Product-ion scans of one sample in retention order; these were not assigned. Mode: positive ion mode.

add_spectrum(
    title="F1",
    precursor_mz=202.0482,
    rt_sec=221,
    peaks=[(106.0663, 4), (113.0513, 9), (126.9706, 6), (202.0453, 100)]
)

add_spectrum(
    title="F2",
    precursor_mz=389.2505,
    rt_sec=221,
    peaks=[(97.0317, 3), (119.0169, 4), (147.0683, 4), (167.0712, 6), (192.9758, 3), (195.0960, 3), (203.0921, 3), (215.0552, 3), (216.0754, 4), (223.1402, 5), (224.1341, 4), (225.0390, 3), (227.1283, 10), (233.0737, 5), (245.1016, 6), (245.1250, 7), (245.1446, 3), (253.0997, 3), (269.1213, 4), (276.0457, 4), (293.0758, 4), (297.1253, 4), (307.0961, 5), (308.1058, 3), (332.1486, 3), (337.0992, 7), (339.1267, 6), (351.2795, 4), (352.1266, 4), (357.1207, 3), (369.0815, 3), (369.1402, 7), (373.1595, 3), (387.1143, 4), (387.2572, 4), (389.2448, 100)]
)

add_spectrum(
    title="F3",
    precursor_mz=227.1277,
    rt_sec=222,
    peaks=[(107.0819, 14), (125.0751, 20), (149.0578, 100), (149.1547, 8), (151.1162, 17), (155.1064, 15), (161.9673, 13), (163.1005, 11), (164.1184, 12), (181.1102, 27), (191.1256, 26), (211.0302, 7), (212.9813, 13)]
)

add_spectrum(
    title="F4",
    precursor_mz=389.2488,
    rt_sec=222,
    peaks=[(149.0145, 5), (167.0290, 7), (167.0740, 12), (175.1436, 5), (191.0215, 5), (194.9892, 6), (195.0560, 8), (217.0714, 9), (219.0799, 8), (233.0503, 6), (234.0714, 13), (246.1452, 6), (249.0182, 5), (253.1060, 5), (263.0481, 7), (273.1211, 5), (277.0887, 5), (277.1389, 6), (295.0639, 6), (295.1555, 5), (303.1020, 7), (304.0858, 6), (308.0536, 5), (308.0871, 6), (319.1082, 7), (320.1149, 6), (329.2459, 6), (334.1893, 5), (347.2275, 6), (347.9879, 6), (355.9647, 6), (357.1209, 6), (369.1155, 9), (371.2299, 5), (387.1441, 27), (389.2536, 100)]
)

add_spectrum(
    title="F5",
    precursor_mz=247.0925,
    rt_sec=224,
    peaks=[(105.0754, 9), (149.0971, 3), (167.0718, 3), (175.0076, 4), (203.0302, 9), (205.1347, 8), (229.1390, 9), (237.0636, 6), (243.0533, 6), (247.0907, 100)]
)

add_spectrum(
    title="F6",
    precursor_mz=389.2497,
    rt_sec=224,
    peaks=[(99.0450, 11), (113.1362, 13), (149.0298, 12), (167.0328, 11), (167.0729, 13), (177.0546, 18), (182.1254, 16), (183.0688, 12), (185.0639, 9), (192.0687, 14), (193.1056, 14), (198.0197, 14), (213.0577, 9), (217.0753, 69), (218.0825, 10), (219.0748, 11), (222.0914, 12), (234.1215, 9), (308.0770, 12), (311.0528, 10), (335.2112, 9), (336.0643, 10), (339.1151, 13), (348.1537, 9), (351.1828, 11), (353.0791, 8), (357.1461, 18), (369.0963, 8), (369.1262, 12), (370.1880, 12), (377.2114, 8), (387.0622, 12), (387.1408, 12), (387.1909, 12), (387.2314, 41), (389.2520, 100)]
)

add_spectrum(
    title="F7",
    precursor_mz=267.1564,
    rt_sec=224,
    peaks=[(119.0867, 14), (137.0161, 9), (183.0948, 15), (189.0928, 8), (191.0570, 18), (191.1030, 11), (195.1066, 11), (198.9583, 10), (207.1368, 5), (223.1699, 12), (231.1331, 10), (233.2160, 9), (233.9543, 8), (245.0392, 10), (249.1126, 10), (251.1482, 12), (251.2018, 25), (256.0364, 8), (267.1545, 100)]
)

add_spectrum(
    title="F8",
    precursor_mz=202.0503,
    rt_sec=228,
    peaks=[(95.0830, 11), (114.1058, 16), (131.0342, 18), (155.9725, 9), (174.1828, 10), (185.0987, 5), (185.1274, 17), (202.0491, 100)]
)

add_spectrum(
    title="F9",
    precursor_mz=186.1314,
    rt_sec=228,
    peaks=[(93.0434, 20), (95.0863, 15), (115.0484, 18), (123.0839, 12), (163.1126, 100), (164.1682, 15), (167.0940, 6), (169.1235, 12), (169.8469, 3), (181.0836, 13), (181.1356, 11), (186.1275, 28)]
)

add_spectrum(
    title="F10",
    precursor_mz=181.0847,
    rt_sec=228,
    peaks=[(105.0191, 57), (105.0346, 57), (117.0724, 56), (135.0742, 55), (135.0909, 100), (147.0690, 46), (157.8703, 15), (157.9654, 59), (159.9709, 55), (163.0835, 57), (177.9710, 52)]
)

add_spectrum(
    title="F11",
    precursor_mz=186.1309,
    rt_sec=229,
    peaks=[(111.0705, 24), (144.1420, 13), (145.1111, 17), (163.1105, 100), (164.1138, 6), (167.0810, 17), (169.0877, 5), (169.1197, 15), (181.0475, 20), (181.1250, 17), (183.1139, 18), (186.1277, 71)]
)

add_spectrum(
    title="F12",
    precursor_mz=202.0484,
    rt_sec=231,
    peaks=[(95.0496, 11), (103.0674, 8), (105.0345, 8), (109.1023, 11), (123.1123, 7), (155.0711, 11), (185.0911, 5), (200.0805, 9), (202.0459, 100)]
)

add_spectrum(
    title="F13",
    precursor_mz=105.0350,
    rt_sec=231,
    peaks=[(105.0331, 100), (105.0708, 23)]
)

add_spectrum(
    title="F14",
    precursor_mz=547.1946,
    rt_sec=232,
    peaks=[(109.0266, 2), (233.0774, 21), (234.0862, 3), (335.1344, 3), (335.1783, 3), (336.1861, 3), (337.0065, 4), (337.1016, 100), (338.1026, 20), (339.1172, 3), (367.2826, 3), (375.1711, 2)]
)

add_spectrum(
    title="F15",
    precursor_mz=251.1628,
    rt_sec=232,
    peaks=[(101.0950, 16), (192.0948, 44), (192.1425, 32), (209.0580, 36), (217.1925, 30), (223.0136, 100), (229.0528, 58), (234.1891, 53)]
)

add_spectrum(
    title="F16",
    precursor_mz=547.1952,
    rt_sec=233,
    peaks=[(233.0791, 10), (234.0726, 2), (335.1620, 3), (335.1864, 2), (337.0246, 6), (337.1058, 100), (338.1112, 22), (339.1130, 4), (429.1418, 2), (499.0328, 2), (545.2151, 4)]
)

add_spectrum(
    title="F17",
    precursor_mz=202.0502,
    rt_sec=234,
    peaks=[(97.1023, 10), (99.0412, 14), (123.1229, 9), (155.1061, 6), (165.0870, 8), (179.0002, 8), (183.0979, 16), (184.1231, 7), (185.1159, 6), (202.0463, 100)]
)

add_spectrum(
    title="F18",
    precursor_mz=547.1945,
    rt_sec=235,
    peaks=[(133.9628, 3), (225.0477, 3), (227.1171, 2), (231.0748, 2), (233.0799, 21), (234.0787, 3), (262.1085, 2), (281.0256, 2), (337.1052, 100), (338.0478, 6), (338.1061, 15), (339.1011, 3), (545.2261, 3), (545.2905, 2)]
)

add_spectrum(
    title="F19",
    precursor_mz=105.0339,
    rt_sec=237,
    peaks=[(105.0077, 14), (105.0343, 100), (105.0921, 2), (105.1434, 2)]
)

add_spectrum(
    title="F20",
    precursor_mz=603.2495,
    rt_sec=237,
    peaks=[(171.1137, 2), (181.0481, 2), (206.0817, 2), (207.0951, 2), (243.1009, 2), (261.1126, 17), (262.1157, 6), (283.0415, 2), (338.1047, 2), (363.1053, 3), (363.1741, 4), (365.1357, 100), (365.2112, 2), (365.2439, 2), (366.0539, 2), (366.1409, 22), (367.1165, 4), (367.1690, 6), (368.1481, 2), (368.1851, 3), (467.1639, 2), (601.1489, 2)]
)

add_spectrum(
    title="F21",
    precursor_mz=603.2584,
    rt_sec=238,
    peaks=[(99.0818, 5), (129.0530, 5), (133.0514, 4), (192.0757, 4), (195.0680, 5), (211.1100, 5), (227.9437, 4), (234.0881, 4), (234.1411, 7), (237.0612, 5), (238.0590, 4), (261.0277, 4), (261.0603, 5), (261.1113, 26), (262.1175, 8), (275.0940, 6), (287.0898, 4), (287.1926, 5), (303.1617, 4), (337.1514, 6), (337.1963, 6), (339.2166, 4), (363.1814, 4), (365.1368, 100), (366.1451, 30), (367.2103, 4), (395.1729, 4), (409.0222, 6), (410.1251, 4), (454.2589, 4), (475.1250, 6), (536.1998, 5), (549.3199, 4), (553.1202, 4), (559.3276, 5), (570.1376, 4)]
)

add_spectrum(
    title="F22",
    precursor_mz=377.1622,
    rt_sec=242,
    peaks=[(105.0344, 25), (106.0224, 4), (121.0633, 4), (137.0258, 7), (140.0662, 4), (149.0599, 8), (160.9864, 22), (161.9802, 4), (163.0772, 9), (171.0309, 4), (174.0874, 4), (175.0140, 5), (178.9860, 13), (180.0055, 5), (191.0612, 29), (192.9762, 5), (197.0108, 19), (215.0217, 29), (219.0250, 4), (247.0799, 6), (255.0633, 4), (258.0363, 4), (258.1024, 100), (259.0908, 12), (259.1407, 6), (260.0965, 5), (267.1109, 7), (277.0814, 5), (295.0349, 8), (295.0868, 27), (295.1165, 4), (295.1811, 4), (297.0778, 5), (313.0967, 12), (319.1869, 5), (360.2317, 11)]
)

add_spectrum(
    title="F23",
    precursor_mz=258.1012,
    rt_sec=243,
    peaks=[(105.0328, 67), (106.0343, 8), (124.0405, 15), (160.9901, 30), (163.0772, 100), (164.0745, 93), (165.0486, 20), (166.0770, 17), (175.0014, 9), (175.0954, 14), (179.0043, 20), (181.1222, 15), (185.9987, 12), (197.0041, 36), (197.1475, 19), (209.2337, 4), (215.0176, 67), (229.0779, 12), (234.1027, 22), (237.0227, 6), (239.1238, 36), (240.1342, 30), (241.8252, 11), (247.0278, 18), (249.0846, 16), (255.0627, 17), (256.2548, 6), (258.0991, 39)]
)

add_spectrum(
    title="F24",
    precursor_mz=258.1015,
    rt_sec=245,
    peaks=[(81.9539, 17), (105.0350, 23), (117.0888, 34), (118.0930, 30), (160.8730, 14), (160.9905, 34), (161.9931, 36), (163.0413, 21), (163.0766, 70), (164.0685, 45), (164.0809, 66), (165.0690, 15), (173.0576, 24), (179.0057, 19), (180.0016, 17), (188.9919, 16), (191.0616, 24), (196.9699, 19), (197.0132, 87), (197.0831, 38), (198.0123, 13), (199.0114, 10), (209.0715, 43), (214.9794, 11), (215.0226, 100), (216.0298, 18), (217.0298, 17), (221.1282, 12), (229.0443, 12), (237.0410, 11), (239.1155, 30), (240.1354, 53), (242.1441, 10), (245.0985, 14), (249.0929, 10), (255.0510, 11)]
)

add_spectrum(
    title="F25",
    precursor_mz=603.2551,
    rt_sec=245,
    peaks=[(175.1052, 2), (177.0932, 2), (261.1100, 35), (262.1142, 7), (265.1244, 2), (313.0596, 2), (337.1123, 3), (345.0574, 3), (363.1391, 2), (363.2159, 2), (365.1367, 100), (365.1998, 2), (366.1389, 21), (367.1382, 4), (367.1955, 4), (368.2130, 3), (566.3098, 2)]
)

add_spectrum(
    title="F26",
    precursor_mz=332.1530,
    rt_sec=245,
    peaks=[(88.8860, 3), (106.0294, 12), (131.0515, 8), (147.1224, 14), (149.0565, 100), (150.0643, 16), (162.0582, 2), (167.0761, 9), (172.1738, 6), (188.1078, 6), (201.1100, 8), (203.0425, 13), (204.9990, 10), (237.1392, 4), (258.0680, 9), (259.1469, 9), (267.2343, 8), (272.1063, 10), (273.1052, 7), (277.1748, 7), (279.2173, 5), (296.2259, 10), (313.2385, 11), (315.1205, 9)]
)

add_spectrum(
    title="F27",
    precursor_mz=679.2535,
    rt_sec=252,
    peaks=[(81.0348, 5), (83.0508, 5), (95.0403, 5), (107.0526, 4), (124.1047, 4), (135.0998, 5), (157.0815, 4), (165.0992, 4), (169.0752, 4), (171.0721, 5), (173.0757, 4), (174.1395, 4), (178.0997, 4), (229.1669, 4), (245.1561, 5), (253.1782, 4), (261.1008, 5), (265.1460, 4), (337.1035, 58), (338.0954, 9), (351.1930, 8), (352.2237, 5), (353.2363, 4), (365.1379, 100), (365.2015, 7), (366.1407, 25), (367.1312, 6), (368.1432, 4), (369.0930, 4), (380.0760, 5), (419.2495, 5), (437.1820, 6), (439.2437, 5), (471.2156, 4), (521.2836, 4), (582.3268, 4)]
)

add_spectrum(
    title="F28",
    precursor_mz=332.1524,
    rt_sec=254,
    peaks=[(105.0282, 16), (106.0381, 9), (111.0355, 8), (121.0146, 9), (149.0331, 29), (149.0592, 100), (150.0652, 19), (160.9851, 5), (163.1003, 8), (185.1065, 6), (195.0424, 8), (204.0409, 8), (205.1140, 4), (233.0736, 8), (277.2227, 5), (288.2383, 2), (291.1754, 3), (297.2361, 6), (298.1874, 3), (312.0562, 9), (314.2411, 4), (315.0583, 6), (315.1201, 10), (315.1846, 5), (316.1844, 2), (327.0693, 4), (329.0570, 4)]
)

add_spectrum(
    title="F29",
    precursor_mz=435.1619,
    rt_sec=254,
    peaks=[(105.0362, 1), (117.0749, 1), (175.0894, 1), (189.1029, 1), (198.0901, 1), (220.1827, 1), (226.0628, 1), (235.0855, 1), (235.1348, 3), (236.1384, 2), (245.1460, 1), (247.0949, 1), (261.1081, 1), (293.1490, 1), (295.1336, 1), (296.1577, 1), (317.1139, 2), (317.1435, 1), (377.1206, 1), (377.1578, 5), (415.2488, 1), (433.1462, 1), (433.1632, 1), (433.2144, 2), (433.2527, 2), (433.3026, 1), (435.1618, 100)]
)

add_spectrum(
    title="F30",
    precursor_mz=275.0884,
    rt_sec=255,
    peaks=[(99.0448, 43), (133.0608, 37), (141.0903, 100), (155.1176, 61), (156.8907, 36), (160.1041, 10), (171.1180, 32), (184.0816, 55), (191.0846, 32), (199.0446, 31), (233.0380, 44), (239.1555, 40), (257.1628, 30), (259.1594, 35), (264.0544, 42)]
)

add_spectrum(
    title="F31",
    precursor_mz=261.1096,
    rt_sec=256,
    peaks=[(259.0953, 3), (261.1092, 100)]
)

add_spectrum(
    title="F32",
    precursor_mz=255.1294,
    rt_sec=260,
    peaks=[(95.0874, 18), (99.9799, 18), (104.8968, 23), (105.0311, 29), (115.0800, 20), (117.0957, 9), (125.0937, 13), (153.1279, 16), (163.0179, 15), (163.0560, 19), (163.0783, 100), (179.0147, 5), (179.2009, 10), (190.9949, 8), (197.1179, 16), (211.1426, 6), (220.2171, 12), (221.1212, 12), (237.2101, 19), (239.1004, 17), (239.1362, 22), (240.1327, 13)]
)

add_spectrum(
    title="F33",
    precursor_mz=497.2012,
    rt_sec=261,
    peaks=[(107.0534, 3), (135.0781, 3), (147.1059, 3), (151.0332, 4), (163.0732, 2), (163.1141, 2), (175.0897, 3), (183.0411, 2), (189.1116, 3), (201.0593, 2), (214.1107, 3), (233.0711, 5), (255.0906, 2), (259.0956, 13), (260.1241, 3), (261.0195, 5), (261.0667, 14), (261.1102, 100), (262.1129, 17), (317.1315, 6), (327.1962, 3), (337.1114, 7), (338.1122, 3), (340.2533, 3), (377.1359, 5), (378.1440, 6), (378.1751, 3), (379.1724, 3), (437.1903, 10), (439.1826, 5), (448.1853, 3), (464.4798, 3), (477.1675, 3), (482.3160, 3), (495.1733, 8), (497.1988, 55)]
)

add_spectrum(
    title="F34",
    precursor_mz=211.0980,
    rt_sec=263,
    peaks=[(83.0478, 12), (101.0996, 11), (105.0334, 44), (105.0603, 12), (106.0405, 18), (110.1029, 15), (122.0298, 10), (123.0452, 15), (128.0350, 7), (135.1126, 14), (143.9852, 8), (149.0066, 12), (149.0584, 100), (149.0910, 10), (149.8133, 6), (150.0571, 36), (193.1178, 36), (194.1218, 8), (195.1441, 14), (211.1012, 50)]
)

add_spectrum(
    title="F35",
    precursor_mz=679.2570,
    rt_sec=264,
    peaks=[(97.0661, 4), (119.0803, 4), (167.0826, 6), (178.0880, 4), (183.0851, 4), (183.1189, 5), (209.1439, 3), (243.1026, 7), (247.0770, 5), (299.1380, 5), (319.1275, 4), (337.1035, 71), (338.0613, 4), (338.1032, 9), (340.1060, 5), (351.2110, 8), (352.2148, 4), (353.1817, 6), (353.2286, 8), (365.0551, 9), (365.1350, 100), (365.2292, 4), (366.1420, 23), (367.2054, 4), (377.2474, 4), (411.1261, 3), (417.1370, 4), (439.1308, 5), (443.1669, 3), (449.1833, 4), (466.1390, 3), (485.2642, 4), (549.3254, 4), (550.2905, 3), (662.4197, 4), (677.3286, 5)]
)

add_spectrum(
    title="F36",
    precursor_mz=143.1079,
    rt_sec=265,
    peaks=[(97.0983, 100), (125.0205, 80), (125.0844, 38)]
)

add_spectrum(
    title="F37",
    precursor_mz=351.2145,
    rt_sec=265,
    peaks=[(163.1504, 4), (178.0785, 5), (181.1170, 4), (184.9710, 3), (211.0639, 4), (219.0983, 5), (223.1184, 6), (237.1428, 6), (253.1397, 5), (272.9846, 5), (292.1037, 7), (293.1425, 7), (305.2025, 1), (315.1130, 6), (320.0896, 4), (321.0971, 4), (333.2579, 4), (349.1010, 6), (349.1958, 22), (351.2119, 100)]
)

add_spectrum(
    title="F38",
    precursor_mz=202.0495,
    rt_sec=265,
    peaks=[(141.8328, 94), (141.9102, 61), (178.9720, 100)]
)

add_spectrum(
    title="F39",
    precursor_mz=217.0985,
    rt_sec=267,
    peaks=[(97.1014, 16), (104.9831, 12), (105.0199, 19), (105.0351, 26), (131.9678, 14), (177.0911, 12), (179.0005, 9), (192.9872, 9), (199.1161, 10), (202.1232, 12), (215.0126, 7), (217.0977, 100)]
)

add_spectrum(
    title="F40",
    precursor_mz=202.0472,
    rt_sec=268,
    peaks=[(87.0202, 100), (122.1035, 92), (136.9895, 19), (183.1302, 92), (188.1375, 50), (191.0604, 73)]
)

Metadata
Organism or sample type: Homo sapiens
Acquired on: maXis
Preparation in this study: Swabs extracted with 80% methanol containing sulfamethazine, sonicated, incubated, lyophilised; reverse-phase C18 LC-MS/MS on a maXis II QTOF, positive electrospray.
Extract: 80% methanol
Clinical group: deceased
Treatment: decomposition of donor body outdoors
Material: skin swab
Method: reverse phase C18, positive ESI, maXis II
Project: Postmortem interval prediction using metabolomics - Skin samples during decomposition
